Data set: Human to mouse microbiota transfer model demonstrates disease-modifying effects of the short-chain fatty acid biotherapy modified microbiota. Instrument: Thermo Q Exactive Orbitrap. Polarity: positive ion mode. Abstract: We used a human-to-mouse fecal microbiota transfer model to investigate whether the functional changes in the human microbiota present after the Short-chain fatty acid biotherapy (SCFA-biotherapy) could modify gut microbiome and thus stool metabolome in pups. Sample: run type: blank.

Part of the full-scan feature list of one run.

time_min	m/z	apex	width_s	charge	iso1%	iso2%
10.74	105.0700	1.2e5	37	-	-	-
10.74	208.0611	8.6e4	10	-	-	-
10.75	937.7763	1.5e5	15	-	-	-
10.75	317.1721	1.2e5	17	-	-	-
10.75	658.7767	1.1e5	31	-	-	-
10.75	252.1092	9.6e4	11	-	-	-
10.77	895.7846	1.7e5	19	-	-	-
10.77	262.1441	1.1e5	13	-	-	-
10.77	268.1169	9.0e4	7	-	-	-
10.78	239.1741	8.7e4	7	-	-	-
10.80	212.0789	3.6e5	9	-	-	-
10.80	509.2773	1.4e5	59	-	-	-
10.80	682.8219	1.1e5	10	-	-	-
10.80	200.1762	8.6e4	7	-	-	-
10.81	340.7837	1.1e5	8	-	-	-
10.81	873.8017	1.1e5	10	-	-	-
10.81	244.2021	8.8e4	6	-	-	-
10.81	215.1041	8.7e4	10	-	-	-
10.84	193.0960	1.0e5	20	-	-	-
10.84	304.2484	9.5e4	8	-	-	-
10.84	142.1227	8.9e4	17	-	-	-
10.86	340.2261	2.5e5	15	-	-	-
10.86	717.8325	9.9e4	19	-	-	-
10.86	147.1687	9.3e4	9	-	-	-
10.86	497.8561	9.2e4	12	-	-	-
10.88	464.8389	1.4e5	7	-	-	-
10.88	86.0601	1.1e5	10	-	-	-
10.88	682.5208	8.7e4	11	-	-	-
10.89	187.1273	1.2e5	37	-	-	-
10.89	212.0570	1.2e5	7	-	-	-
10.89	1021.7591	1.2e5	20	-	-	-
10.89	277.7313	1.1e5	7	-	-	-
10.89	118.0501	1.1e5	17	-	-	-
10.89	212.1399	1.0e5	7	-	-	-
10.89	198.1243	1.0e5	30	-	-	-
10.89	454.3816	9.8e4	17	-	-	-
10.89	215.1756	9.3e4	18	-	-	-
10.89	211.1445	9.2e4	18	-	-	-
10.89	105.9539	9.0e4	9	-	-	-
10.91	212.1123	3.1e5	66	-	-	-
